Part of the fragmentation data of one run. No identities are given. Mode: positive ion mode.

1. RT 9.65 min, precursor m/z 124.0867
MAJOR (over 15%):
124.0870 123.0917
MINOR (up to 15%):
124.0384

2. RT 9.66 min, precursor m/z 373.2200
MAJOR (over 15%):
373.2159 371.2812 371.1929 344.7543 165.0387
MINOR (up to 15%):
337.2010 333.8924 330.1909 318.7765 233.0779

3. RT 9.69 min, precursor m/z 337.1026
MAJOR (over 15%):
337.1042
MINOR (up to 15%):
335.2255 335.1965 335.1562 317.2529 317.0721 291.2003 192.0253 163.8946

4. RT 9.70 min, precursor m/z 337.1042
MAJOR (over 15%):
337.1050
MINOR (up to 15%):
335.1806 335.1309 321.1313 319.2837 319.2426 300.8109 282.2778 245.1985 80.9491

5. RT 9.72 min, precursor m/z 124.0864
MAJOR (over 15%):
124.0872
MINOR (up to 15%):
107.0608

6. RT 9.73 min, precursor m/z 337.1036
MAJOR (over 15%):
337.1044 335.2220
MINOR (up to 15%):
335.1889 335.1563 322.2563 320.2823 300.2377 225.7843 191.9011 129.0925

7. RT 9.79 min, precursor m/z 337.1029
MAJOR (over 15%):
337.1040
MINOR (up to 15%):
335.1797 320.2429 319.2992 295.1590 222.9770 193.1970 151.0935 128.1483 120.0888

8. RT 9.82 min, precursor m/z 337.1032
MAJOR (over 15%):
337.1051
MINOR (up to 15%):
335.2326 335.1717 334.3981 320.0469 291.1865 277.1781 193.0835 133.0825

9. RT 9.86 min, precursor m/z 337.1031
MAJOR (over 15%):
337.1049
MINOR (up to 15%):
335.2186 335.1886 333.2774 293.1984 281.1376 215.0872 196.8709 184.8845 115.8644

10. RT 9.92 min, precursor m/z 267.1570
MAJOR (over 15%):
267.1550 169.0462 85.0749
MINOR (up to 15%):
263.8418

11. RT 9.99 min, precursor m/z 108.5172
MAJOR (over 15%):
107.0153 101.0105 100.0157 98.0130 97.9118 91.9383 90.9461 89.9630 87.0033 74.9369

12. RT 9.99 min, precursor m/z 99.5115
MAJOR (over 15%):
98.0106 97.0082 92.0051 90.9518 88.0261 88.0034 87.0033 79.0154 76.9326

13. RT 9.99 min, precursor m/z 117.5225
MAJOR (over 15%):
115.9651 113.9643 98.9600

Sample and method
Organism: Homo sapiens
MS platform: maXis
Sample: material: skin swab, lower back; method: reverse phase C18, positive ESI, Maxis Impact II; time: Week 12; clinical group: healthy
Project: Lululemon clothes study
